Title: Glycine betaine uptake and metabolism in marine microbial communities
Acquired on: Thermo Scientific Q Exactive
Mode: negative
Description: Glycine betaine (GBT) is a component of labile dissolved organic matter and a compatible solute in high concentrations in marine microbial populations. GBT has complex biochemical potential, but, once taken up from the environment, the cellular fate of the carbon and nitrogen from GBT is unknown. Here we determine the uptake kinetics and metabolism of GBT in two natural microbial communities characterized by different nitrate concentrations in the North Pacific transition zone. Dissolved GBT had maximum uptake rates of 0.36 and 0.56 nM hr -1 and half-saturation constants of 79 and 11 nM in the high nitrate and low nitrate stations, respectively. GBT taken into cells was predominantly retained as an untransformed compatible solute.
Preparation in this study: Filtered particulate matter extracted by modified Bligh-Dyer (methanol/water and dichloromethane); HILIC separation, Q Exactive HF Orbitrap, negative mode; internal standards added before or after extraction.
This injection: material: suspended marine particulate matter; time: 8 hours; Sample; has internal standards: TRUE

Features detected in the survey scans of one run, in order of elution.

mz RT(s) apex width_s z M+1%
184.007 1099 1.9e5 31 - -
60.974 1099 1.4e5 7 - -
61.003 1100 2.4e5 14 - -
264.900 1100 2.1e5 24 - -
132.983 1100 1.2e5 14 - -
294.877 1101 1.4e5 18 - -
92.024 1102 5.6e5 7 - -
157.051 1102 5.2e5 14 - -
133.040 1102 2.1e5 8 - -
161.046 1102 1.8e5 18 - -
216.089 1102 1.6e5 5 - -
201.078 1102 1.6e5 8 - -
173.082 1102 1.4e5 7 - -
352.895 1102 9.7e4 10 - -
164.939 1103 1.2e5 26 - -
171.138 1103 1.2e5 15 - -
339.871 1104 1.1e5 4 - -
412.850 1105 1.2e5 14 - -
246.930 1106 3.2e5 71 - -
346.878 1106 1.9e5 37 - -
61.027 1107 3.6e5 15 - -
60.958 1107 2.1e5 9 - -
87.019 1107 1.0e5 12 - -
146.071 1108 9.1e4 8 - -
394.851 1109 1.7e5 37 - -
105.935 1109 1.7e5 31 - -
173.046 1109 1.5e5 8 - -
294.904 1109 1.2e5 7 - -
211.917 1109 1.1e5 10 - -
160.051 1110 1.9e5 14 - -
165.019 1111 1.6e5 72 - -
92.049 1113 1.4e5 19 - -
113.035 1113 1.3e5 8 - -
227.969 1114 2.0e5 31 - -
60.973 1114 1.3e5 9 - -
350.868 1114 1.2e5 16 - -
166.062 1114 1.2e5 9 - -
330.872 1115 2.0e5 33 - -
60.967 1116 2.2e5 9 - -
166.054 1116 1.1e5 7 - -
